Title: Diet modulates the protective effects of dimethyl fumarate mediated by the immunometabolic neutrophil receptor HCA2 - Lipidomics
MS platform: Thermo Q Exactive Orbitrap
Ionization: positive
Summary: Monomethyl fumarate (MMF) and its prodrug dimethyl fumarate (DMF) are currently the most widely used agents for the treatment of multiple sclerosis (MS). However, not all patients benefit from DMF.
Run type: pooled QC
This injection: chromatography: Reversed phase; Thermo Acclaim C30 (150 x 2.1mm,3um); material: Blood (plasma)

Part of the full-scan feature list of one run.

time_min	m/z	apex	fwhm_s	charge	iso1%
1.19	840.493	4.8e6	6	-	-
1.21	558.659	8.6e6	9	3	98
1.21	729.928	8.2e6	8	2	70
1.21	682.869	8.0e6	15	2	77
1.21	606.866	8.0e6	5	-	-
1.21	481.258	7.5e6	9	-	-
1.21	795.968	6.6e6	16	2	129
1.21	850.985	6.6e6	12	2	105
1.21	892.533	6.5e6	16	2	77
1.21	629.380	6.4e6	12	-	-
1.21	573.334	6.3e6	12	-	-
1.21	437.232	5.9e6	9	-	-
1.21	562.339	5.9e6	5	-	-
1.21	914.545	5.8e6	11	-	-
1.21	1150.669	5.7e6	4	-	-
1.21	660.856	5.4e6	12	-	-
1.21	739.948	5.3e6	15	-	-
1.21	602.684	5.2e6	5	-	-
1.21	829.472	4.7e6	13	-	-
1.21	1238.720	4.4e6	16	-	-
1.21	824.479	4.4e6	19	-	-
1.21	549.308	3.8e6	15	3	50
1.21	1282.746	3.3e6	17	-	-
1.24	630.856	8.5e6	9	2	70
1.24	836.959	7.1e6	15	2	68
1.24	674.881	7.1e6	12	2	72
1.24	858.972	6.7e6	15	-	-
1.24	543.984	6.3e6	12	3	118
1.24	993.527	5.6e6	12	2	66
1.24	608.843	5.1e6	12	-	-
1.24	563.984	4.9e6	12	-	-
1.24	871.521	4.6e6	13	-	-
1.24	569.310	4.6e6	15	-	-
1.24	529.309	4.5e6	12	3	151
1.24	872.998	4.4e6	9	2	72
1.24	393.206	4.2e6	15	-	-
1.24	534.633	4.1e6	15	-	-
1.24	710.394	3.8e6	14	2	89
1.24	880.985	3.7e6	15	2	128
1.24	732.408	3.6e6	12	-	-
1.24	895.010	3.4e6	15	-	-
1.24	613.336	2.7e6	12	-	-
1.26	652.869	8.5e6	12	2	79
1.26	814.946	8.4e6	12	2	76
1.26	971.515	8.2e6	8	-	-
1.26	1287.702	7.5e6	10	1	102
1.26	919.502	7.4e6	12	2	85
1.26	1155.625	6.6e6	12	-	-
1.26	1111.600	6.6e6	12	-	-
1.26	1507.831	6.4e6	8	1	63
1.26	525.284	6.0e6	12	-	-
1.26	957.490	5.2e6	10	-	-
1.26	1127.574	4.8e6	8	-	-
1.26	638.843	4.0e6	8	2	47
1.26	578.658	3.5e6	9	-	-
1.26	499.959	2.4e6	12	-	-
1.30	1259.654	8.8e6	7	1	65
1.30	1171.600	8.7e6	7	1	47
1.30	1243.679	8.6e6	10	1	65
1.30	1199.652	8.5e6	10	1	85
1.30	1331.729	8.3e6	12	1	76
1.30	1215.626	7.9e6	8	1	70
1.30	1479.782	6.9e6	8	1	68
1.30	1419.779	6.4e6	10	1	73
1.30	1523.804	6.2e6	7	-	-
1.30	1463.808	6.1e6	10	1	83
1.30	941.516	6.0e6	10	2	127
1.30	1375.755	5.8e6	15	1	103
1.30	1551.857	5.7e6	12	-	-
1.30	1067.573	4.4e6	13	-	-
1.30	541.258	3.4e6	15	-	-
1.30	859.474	3.0e6	13	-	-
1.30	585.284	2.8e6	10	-	-
1.30	1596.883	2.7e6	15	-	-
1.30	754.421	2.2e6	17	-	-
1.34	661.358	4.4e6	15	-	-
1.34	305.154	2.4e6	12	-	-
1.34	903.000	2.2e6	17	-	-
1.43	774.457	1.6e6	9	-	-
1.43	480.274	1.5e6	11	-	-
1.43	395.266	1.4e6	9	-	-
1.43	1062.618	1.3e6	9	-	-
1.43	441.243	1.3e6	9	-	-
1.43	498.284	1.3e6	11	-	-
1.43	515.156	9.6e5	9	-	-
1.48	331.042	3.3e6	13	-	-
1.48	315.077	3.2e6	27	-	-
1.48	462.263	1.7e6	11	-	-
1.48	471.184	1.6e6	10	-	-
1.48	302.017	1.1e6	20	-	-
1.53	504.168	6.2e6	11	1	26
1.53	427.263	5.7e6	13	1	22
1.53	293.095	2.8e6	17	-	-
1.53	443.237	2.0e6	13	1	27
1.53	495.148	6.4e5	9	-	-
1.53	779.331	6.1e5	9	-	-
1.53	820.521	6.0e5	11	2	52
1.53	497.145	5.2e5	11	-	-
1.53	387.271	5.0e5	7	-	-
1.53	864.544	4.6e5	13	-	-
1.53	369.260	4.4e5	20	-	-
1.53	623.131	3.7e5	15	-	-
1.53	349.015	3.7e5	24	-	-
1.53	733.044	2.2e5	16	-	-
1.53	843.536	1.8e5	11	-	-
1.56	490.193	1.8e6	11	-	-
1.56	512.331	1.8e6	8	1	28
1.56	321.240	1.3e6	8	-	-
1.56	467.269	1.1e6	13	1	32
1.56	492.190	1.1e6	11	-	-
1.56	667.095	4.8e5	19	-	-
1.56	295.224	4.5e5	18	-	-
1.56	843.035	3.9e5	13	-	-
1.56	886.559	3.9e5	15	-	-
1.56	673.111	3.8e5	18	-	-
1.56	482.290	3.0e5	8	-	-
1.56	641.411	2.1e5	10	-	-
1.56	755.027	1.8e5	16	-	-
1.60	501.286	3.1e6	10	1	35
1.60	302.147	2.3e6	10	1	18
1.60	353.227	1.7e6	15	1	18
1.60	389.154	1.4e6	13	1	22
1.60	350.147	9.6e5	8	1	22
1.60	335.146	9.0e5	10	1	19
1.60	464.280	7.0e5	10	-	-
1.60	279.092	6.8e5	8	-	-
1.60	536.331	4.6e5	18	1	35
1.60	534.314	3.5e5	12	-	-
1.60	552.325	3.1e5	10	-	-
1.60	425.133	3.0e5	12	-	-
1.60	500.300	2.8e5	10	-	-
1.60	324.129	2.6e5	12	-	-
1.60	682.059	2.5e5	32	-	-
1.60	456.329	2.5e5	8	-	-
1.60	531.125	2.1e5	12	-	-
1.60	528.166	1.9e5	8	-	-
1.60	655.751	1.9e5	10	-	-
1.60	372.129	1.9e5	10	-	-
1.62	289.105	1.4e6	10	1	20
1.62	405.128	7.8e5	10	-	-
1.62	439.274	7.0e5	10	-	-
1.62	369.201	6.0e5	13	-	-
1.62	704.041	3.4e5	38	1	56
1.62	589.147	2.7e5	11	-	-
1.62	587.151	2.6e5	11	-	-
1.62	651.129	2.3e5	17	-	-
1.66	582.196	1.4e6	13	1	24
1.66	538.347	5.9e5	14	1	24
1.66	753.471	4.6e5	22	-	-
1.66	264.194	3.6e5	11	-	-
1.66	603.125	3.0e5	11	-	-
1.66	871.334	2.8e5	13	-	-
1.66	471.264	2.8e5	10	-	-
1.66	349.139	2.6e5	9	-	-
1.66	727.028	2.3e5	16	-	-
1.66	518.320	1.9e5	13	-	-
1.66	661.079	1.9e5	15	-	-
1.66	558.313	1.9e5	8	-	-
1.66	763.975	1.8e5	25	-	-
1.69	316.163	1.9e6	10	1	20
1.69	586.189	5.0e5	13	1	29
1.69	435.211	3.9e5	10	1	19
1.69	605.122	3.6e5	11	-	-
1.69	301.096	3.4e5	10	-	-
1.69	761.323	3.3e5	11	1	42
1.69	560.330	3.3e5	25	-	-
1.69	368.277	3.0e5	10	-	-
1.69	453.164	2.9e5	7	-	-
1.69	618.172	2.7e5	9	-	-
1.69	620.170	2.6e5	9	-	-
1.69	338.145	2.3e5	10	-	-
1.69	698.025	2.1e5	37	-	-
1.69	1034.080	2.1e5	10	-	-
1.69	333.165	2.1e5	10	-	-
1.69	415.209	2.1e5	10	-	-
1.69	419.237	1.9e5	10	-	-
1.69	739.341	1.8e5	9	-	-
1.69	734.385	1.8e5	11	-	-
1.69	676.043	1.7e5	28	-	-
1.72	303.120	3.3e5	11	-	-
1.72	542.319	3.2e5	11	1	39
1.72	279.098	2.3e5	8	-	-
1.72	741.991	2.2e5	37	-	-
1.72	996.128	2.0e5	14	1	77
1.72	856.042	1.8e5	13	-	-
1.72	611.313	1.8e5	11	-	-
1.72	877.554	1.8e5	20	2	91
1.74	344.277	1.7e6	9	1	26
1.74	409.253	1.5e6	11	1	23
1.74	425.227	1.0e6	11	1	28
1.74	343.293	4.7e5	9	1	21
1.74	726.023	2.8e5	23	-	-
1.74	754.476	2.3e5	22	-	-
1.77	478.230	8.6e5	12	1	24
1.77	379.128	7.8e5	11	1	32
1.77	358.199	6.7e5	9	1	26
1.77	513.275	4.2e5	7	-	-
1.77	720.009	2.5e5	38	-	-
1.77	411.269	2.3e5	17	-	-
1.77	365.274	2.3e5	9	-	-
1.77	584.331	1.7e5	11	-	-
1.79	462.256	2.2e6	13	1	20
1.79	676.195	9.0e5	12	1	25
1.79	674.198	6.7e5	12	1	31
1.79	422.263	4.6e5	8	1	27
1.79	901.076	2.2e5	17	-	-
1.79	355.260	1.9e5	10	1	29
1.79	905.230	1.9e5	10	-	-
1.81	403.183	2.3e5	10	-	-
1.83	394.292	2.1e5	10	-	-
1.86	540.362	4.3e5	12	1	30
1.86	655.272	1.8e5	15	-	-
1.88	370.292	6.9e5	11	1	25
1.88	878.563	2.1e5	36	2	82
1.88	337.232	1.9e5	14	-	-
1.91	466.289	4.4e5	11	1	19
1.93	335.217	1.4e6	11	1	18
1.93	351.190	7.4e5	10	1	22
1.93	768.197	3.2e5	14	1	33
1.93	415.202	2.5e5	10	1	24
1.93	834.536	1.7e5	24	2	84
1.97	679.434	2.6e5	38	-	-
1.97	413.284	2.1e5	13	1	22
1.99	439.275	1.9e6	9	-	-
2.02	396.308	2.0e5	12	1	22
2.02	756.952	1.8e5	42	-	-
2.07	478.318	2.4e6	15	1	39
2.09	407.176	1.8e5	10	-	-
2.11	536.332	2.3e5	13	-	-
2.14	305.245	4.7e5	10	1	21
2.16	566.321	1.1e6	11	-	-
2.16	580.276	3.4e5	14	1	31
2.16	505.230	3.1e5	10	1	38
2.16	524.310	2.2e5	9	-	-
2.16	514.289	2.2e5	14	1	35
2.16	588.302	2.1e5	11	-	-
2.18	455.270	7.1e6	9	1	29
2.18	394.329	9.4e5	10	1	29
2.20	542.321	8.9e6	12	1	28
2.20	372.308	2.1e6	11	1	19
2.20	564.303	1.7e6	10	1	23
2.20	903.057	3.2e5	12	-	-
2.20	371.324	2.9e5	8	-	-
2.20	834.538	2.5e5	11	-	-
2.20	857.051	2.3e5	32	-	-
2.20	393.306	2.1e5	9	-	-
2.20	318.238	2.1e5	24	-	-
2.23	492.306	8.0e5	25	1	31
2.23	347.015	2.9e5	13	-	-
2.23	890.555	2.3e5	11	-	-
2.23	875.881	2.1e5	9	-	-
2.23	700.691	1.7e5	13	-	-
2.26	556.277	8.0e5	11	-	-
2.26	383.201	5.6e5	13	-	-
2.26	892.554	2.7e5	14	-	-
2.26	958.847	2.6e5	7	-	-
2.26	924.819	2.5e5	9	-	-
2.26	904.561	2.3e5	8	1	86
2.26	855.872	2.0e5	8	-	-
2.29	490.287	8.6e6	12	1	22
2.29	540.303	3.8e6	13	1	28
2.29	431.214	2.2e6	12	1	18
2.29	506.261	1.8e6	12	1	22
2.29	739.492	1.2e6	15	1	45
2.29	481.230	1.2e6	11	-	-
2.29	500.310	6.9e5	13	1	38
2.29	471.264	6.7e5	10	1	34
2.29	621.300	6.2e5	12	-	-
2.29	857.270	4.2e5	10	1	49
2.29	875.545	4.1e5	10	-	-
2.29	835.288	3.9e5	7	-	-
2.29	256.298	3.2e5	18	-	-
2.29	905.232	2.0e5	11	3	99
2.32	450.295	2.1e6	10	1	25
2.32	957.587	1.2e6	10	-	-
2.32	398.324	9.3e5	10	1	36
2.32	506.321	6.1e5	10	-	-
2.32	935.602	5.4e5	10	-	-
2.32	643.282	4.0e5	8	-	-
2.32	859.283	3.1e5	8	-	-
2.32	558.275	2.3e5	14	-	-
2.32	665.263	2.3e5	7	-	-
2.37	1057.617	1.5e6	8	-	-
2.37	983.601	1.1e6	6	1	82
2.37	603.289	7.3e5	10	-	-
2.37	913.566	6.5e5	6	-	-
2.37	860.869	3.9e5	10	-	-
2.40	531.245	3.5e6	12	-	-
2.40	606.291	3.3e6	9	1	39
2.40	457.229	2.7e6	9	-	-
2.40	532.276	2.3e6	9	-	-
2.40	1011.633	1.9e6	9	-	-
2.40	1033.616	1.1e6	7	-	-
2.40	961.618	9.3e5	7	-	-
2.40	936.326	6.5e5	8	-	-
2.43	1035.632	6.7e6	11	1	66
2.43	1083.632	4.5e6	12	1	60
2.43	1059.632	4.2e6	17	1	103
2.43	987.635	3.1e6	9	-	-
2.43	476.310	2.8e6	14	1	24
2.43	1009.616	2.6e6	9	1	50
2.43	903.308	8.9e5	12	-	-
2.47	1133.648	7.8e6	11	1	55
2.47	512.331	6.7e6	9	1	23
2.47	550.325	3.0e6	11	-	-
2.47	942.918	1.7e6	11	-	-
2.52	507.245	5.2e6	13	1	33
2.52	582.292	4.5e6	12	1	20
2.52	526.290	1.7e6	9	-	-
2.56	1628.976	2.9e6	10	-	-
2.56	1357.813	2.7e6	13	-	-
2.56	1101.621	2.4e6	15	1	77
2.60	1604.978	5.2e6	12	1	96
2.60	1073.647	3.3e6	12	1	59
2.60	898.893	1.9e6	21	-	-
2.64	1078.625	6.6e6	12	1	72
2.64	1333.813	3.1e6	10	2	97
2.64	1050.651	1.4e6	30	1	104
2.68	558.292	5.7e6	25	1	32
2.68	1062.151	4.7e6	9	-	-
2.68	1077.620	4.6e6	12	-	-
2.68	1001.650	3.8e6	12	1	58
2.68	1321.313	3.4e6	9	-	-
2.68	997.621	1.3e6	8	-	-
2.72	1023.634	2.1e6	10	-	-
2.72	869.540	1.8e6	23	-	-
2.72	887.318	1.8e6	25	-	-
2.72	298.344	1.3e6	8	-	-
2.76	974.597	5.1e6	10	1	53
2.76	478.290	4.8e6	10	-	-
2.76	399.207	2.5e6	10	-	-
2.76	536.295	1.1e6	8	-	-
2.76	1027.663	9.7e5	8	-	-
2.79	811.007	7.5e5	13	-	-
2.81	508.336	8.7e6	12	1	26
2.81	1111.658	1.5e6	7	1	61
2.81	833.017	7.8e5	13	-	-
2.85	1016.666	4.4e6	23	-	-
2.85	756.226	2.3e6	33	-	-
2.85	745.470	2.2e6	14	-	-
2.85	722.955	2.1e6	20	-	-
2.85	644.751	1.7e6	16	-	-
2.85	800.252	1.5e6	20	-	-
2.85	800.003	1.2e6	12	-	-
2.85	904.063	8.7e5	8	-	-
2.85	703.118	7.8e5	15	-	-
2.85	717.793	7.2e5	10	-	-
2.85	844.778	6.5e5	13	-	-
2.85	949.591	6.1e5	12	-	-
2.88	756.477	1.9e6	23	1	37
2.88	811.258	1.7e6	15	-	-
2.88	788.994	1.4e6	10	2	124
2.88	767.734	1.2e6	20	-	-
2.88	1002.626	7.8e5	10	-	-
2.88	732.803	5.3e5	12	-	-
2.93	1064.666	8.7e6	13	-	-
2.93	1066.683	6.4e6	15	-	-
2.93	400.339	3.9e6	13	-	-
2.93	509.260	3.8e6	10	-	-
2.93	723.207	2.5e6	24	-	-
2.93	528.340	2.4e6	21	-	-
2.93	734.464	2.3e6	18	-	-
2.93	1113.675	2.0e6	10	-	-
2.93	1137.677	1.9e6	10	-	-
2.93	1091.695	1.8e6	10	1	67
2.93	766.983	1.6e6	21	-	-
2.93	822.516	1.3e6	13	-	-
2.93	586.304	1.2e6	11	-	-
2.93	688.443	1.1e6	13	3	144
2.93	820.176	9.0e5	16	-	-
2.93	1016.965	8.8e5	14	-	-
2.98	855.537	7.8e6	24	1	41
2.98	928.579	5.5e6	17	3	124
2.98	826.187	5.2e6	28	-	-
2.98	855.872	4.7e6	32	1	46
2.98	534.292	4.5e6	23	1	25
2.98	767.484	3.7e6	35	-	-
2.98	847.542	3.4e6	21	2	89
2.98	943.255	3.1e6	18	3	180
2.98	723.458	2.5e6	19	-	-
2.98	987.615	2.4e6	13	3	100
2.98	712.451	2.4e6	23	-	-
2.98	701.193	2.2e6	27	2	43
2.98	972.606	2.2e6	13	3	118
2.98	673.767	2.1e6	18	3	82
2.98	936.097	2.0e6	11	-	-
2.98	629.742	1.6e6	16	3	103
2.98	700.943	1.6e6	29	-	-
2.98	744.969	1.6e6	17	-	-
2.98	959.270	1.5e6	14	-	-
2.98	659.426	1.4e6	14	3	66
2.98	615.066	1.1e6	27	3	159
2.98	934.582	1.0e6	20	-	-
2.98	949.255	9.9e5	13	-	-
2.98	957.606	9.3e5	16	-	-
2.98	309.276	5.6e5	14	-	-
3.02	899.230	7.1e6	17	3	126
3.02	869.879	6.7e6	14	3	126
3.02	884.554	6.5e6	21	3	147
3.02	840.528	4.9e6	31	3	150
